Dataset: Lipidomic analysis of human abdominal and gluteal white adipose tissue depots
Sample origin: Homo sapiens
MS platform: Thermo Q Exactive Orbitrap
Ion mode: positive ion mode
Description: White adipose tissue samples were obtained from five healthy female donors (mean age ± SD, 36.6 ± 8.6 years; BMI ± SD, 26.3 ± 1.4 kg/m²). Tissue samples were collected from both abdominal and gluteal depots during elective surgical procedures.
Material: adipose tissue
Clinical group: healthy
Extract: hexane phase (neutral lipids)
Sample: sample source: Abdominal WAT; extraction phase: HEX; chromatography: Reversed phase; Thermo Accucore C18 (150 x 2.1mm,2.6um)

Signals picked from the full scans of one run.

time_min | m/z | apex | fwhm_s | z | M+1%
0.37 | 306.2432 | 3.6e4 | 11 | - | -
0.37 | 834.6157 | 3.3e4 | 21 | - | -
0.37 | 376.2337 | 3.2e4 | 13 | - | -
0.45 | 270.3160 | 3.5e4 | 29 | - | -
0.45 | 919.8163 | 3.3e4 | 24 | - | -
0.54 | 374.2542 | 3.6e4 | 21 | - | -
0.54 | 272.2306 | 3.2e4 | 16 | - | -
0.54 | 904.7645 | 3.0e4 | 13 | - | -
0.59 | 906.8445 | 3.4e4 | 13 | - | -
0.59 | 697.5821 | 3.3e4 | 27 | - | -
0.59 | 499.0796 | 3.2e4 | 19 | - | -
0.59 | 311.1859 | 3.0e4 | 21 | - | -
0.63 | 836.7338 | 3.5e4 | 13 | - | -
0.72 | 644.9086 | 1.3e5 | 16 | - | -
0.76 | 327.2018 | 1.8e6 | 11 | - | -
0.76 | 476.3075 | 1.6e6 | 8 | - | -
0.76 | 520.3339 | 9.4e5 | 8 | - | -
0.76 | 316.2123 | 7.1e5 | 11 | - | -
0.76 | 564.3602 | 5.1e5 | 11 | - | -
0.76 | 608.3864 | 2.7e5 | 13 | - | -
0.76 | 652.4133 | 2.1e5 | 11 | - | -
0.81 | 261.1122 | 1.5e6 | 16 | - | -
0.81 | 284.2072 | 1.4e6 | 8 | - | -
0.81 | 284.1875 | 1.9e5 | 8 | - | -
0.81 | 330.2278 | 1.6e5 | 27 | - | -
0.81 | 300.8959 | 1.4e5 | 13 | - | -
0.81 | 286.2018 | 7.0e4 | 29 | - | -
0.85 | 402.2707 | 1.5e6 | 8 | - | -
0.85 | 270.1917 | 1.5e6 | 11 | - | -
0.85 | 342.2128 | 1.3e6 | 11 | - | -
0.85 | 324.2539 | 1.3e6 | 8 | - | -
0.85 | 298.1866 | 1.2e6 | 11 | - | -
0.85 | 386.2392 | 1.0e6 | 11 | - | -
0.85 | 312.2022 | 8.4e5 | 8 | - | -
0.85 | 341.2291 | 6.4e5 | 13 | - | -
0.85 | 328.2335 | 5.0e5 | 11 | - | -
0.85 | 273.1677 | 4.6e5 | 16 | - | -
0.85 | 430.2657 | 4.1e5 | 11 | - | -
0.85 | 400.2550 | 3.5e5 | 8 | - | -
0.85 | 298.2230 | 2.9e5 | 8 | - | -
